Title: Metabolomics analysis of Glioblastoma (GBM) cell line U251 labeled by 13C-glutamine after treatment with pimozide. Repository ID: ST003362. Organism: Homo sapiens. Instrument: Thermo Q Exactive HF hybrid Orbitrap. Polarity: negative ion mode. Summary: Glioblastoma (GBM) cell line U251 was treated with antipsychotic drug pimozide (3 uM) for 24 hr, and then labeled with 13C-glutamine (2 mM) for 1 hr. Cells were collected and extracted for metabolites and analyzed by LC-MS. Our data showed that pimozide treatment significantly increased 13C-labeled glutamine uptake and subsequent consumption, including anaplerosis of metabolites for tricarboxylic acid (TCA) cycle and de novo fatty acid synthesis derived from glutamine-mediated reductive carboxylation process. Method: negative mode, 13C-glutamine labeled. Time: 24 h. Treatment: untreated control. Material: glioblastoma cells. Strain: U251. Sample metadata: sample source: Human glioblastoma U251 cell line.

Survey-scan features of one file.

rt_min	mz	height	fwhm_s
10.09	218.103	7.8e7	5
10.25	171.009	5.4e6	81
10.52	188.972	2.0e6	68
10.54	202.987	1.7e6	68
10.82	169.014	5.0e6	53
10.83	203.082	4.4e6	3
10.96	208.934	1.8e6	55
11.07	187.010	6.5e6	57
11.07	172.994	6.5e6	57
11.07	158.979	1.8e6	56
11.13	201.025	1.8e6	57
11.17	190.054	2.1e6	4
11.68	145.051	1.6e6	4
11.99	165.019	1.3e7	4
11.99	121.030	3.1e6	5
12.24	167.018	4.0e6	10
12.25	226.985	3.7e6	6
12.26	149.008	1.7e7	75
12.26	147.012	8.0e6	83
12.42	299.022	1.9e6	21
12.53	189.039	2.0e6	88
12.56	171.010	3.1e6	48
12.56	209.045	2.3e6	48
13.11	160.842	5.2e6	70
13.12	162.839	4.8e6	70
13.29	186.114	3.9e6	3
13.83	173.082	2.0e6	3
15.16	134.865	2.8e6	40
15.16	132.868	2.6e6	41
15.44	187.098	4.2e6	3
15.58	137.024	1.9e6	4
15.98	214.145	2.6e6	3
16.38	201.113	1.6e6	3
16.63	228.160	2.1e6	3
17.15	242.176	9.3e6	3
17.50	264.991	3.7e6	7
17.75	221.082	1.8e6	3
17.86	251.092	1.9e6	4
17.94	193.087	1.8e6	3
18.14	253.144	3.6e6	3
18.89	194.082	1.7e7	3
19.15	208.098	5.1e6	5
19.31	253.083	2.2e7	5
20.40	250.145	1.8e6	4
21.80	100.934	2.2e7	41
21.80	101.934	2.4e6	39
21.81	144.923	1.2e7	41
21.81	115.921	9.7e6	46
21.98	134.895	2.5e6	22
22.12	99.926	1.9e6	7
22.12	61.988	5.4e6	1
22.12	102.957	6.6e6	1
22.12	306.919	4.8e6	1
22.12	238.931	3.0e6	1
22.12	223.798	3.0e6	1
22.12	105.960	2.7e6	1
22.12	155.874	2.6e6	1
22.12	149.994	2.1e6	1
22.12	104.954	2.1e6	1
22.12	221.800	2.0e6	1
22.12	157.872	1.9e6	1
22.12	129.976	1.8e6	1
22.12	123.902	1.7e6	1
22.12	112.986	8.9e7	1
22.12	134.865	2.5e7	1
22.12	132.868	2.3e7	1
22.12	248.960	1.8e7	1
22.12	316.947	1.7e7	1
22.12	384.935	1.0e7	1
22.12	180.973	9.4e6	1
22.12	136.863	9.0e6	1
22.12	452.922	6.8e6	1
22.12	520.909	3.9e6	1
22.12	139.897	3.5e6	1
22.12	374.906	2.9e6	1
22.12	141.895	2.4e6	1
22.12	588.897	2.2e6	1
22.12	442.893	2.2e6	1
22.12	330.963	1.7e6	1
22.13	396.891	3.9e6	1
22.13	328.903	3.9e6	1
22.13	192.929	6.1e6	1
22.13	260.916	2.8e6	1
22.14	231.931	3.5e6	4
22.14	146.923	2.8e6	1
22.14	206.973	1.7e6	1
22.14	154.974	2.1e6	2
22.16	255.822	2.7e6	3
22.16	257.819	2.8e6	3
22.16	164.836	1.7e6	2
22.17	160.842	5.6e6	2
22.17	162.839	5.3e6	2
22.18	205.840	1.1e7	7
22.18	209.833	3.1e6	7
22.19	197.808	2.5e7	6
22.19	195.811	2.1e7	6
22.19	199.805	1.2e7	6
22.20	100.933	5.6e6	3
22.20	99.926	2.7e6	3
22.20	115.921	2.2e6	3
22.20	144.923	3.6e6	3
22.22	116.928	9.4e6	5
22.22	61.988	1.8e6	8
22.24	125.873	2.8e6	8
22.24	215.868	3.9e6	9
22.24	179.841	1.9e6	8
22.25	217.865	2.4e6	9
22.28	160.842	3.4e6	6
22.28	162.839	3.2e6	6
22.29	187.861	1.7e6	6
22.32	134.865	5.7e6	22
22.32	136.863	2.0e6	21
22.32	132.868	5.3e6	23
22.45	146.939	4.5e6	35
22.48	190.928	8.7e6	35
22.48	154.974	2.3e6	32
22.48	235.926	1.7e6	68
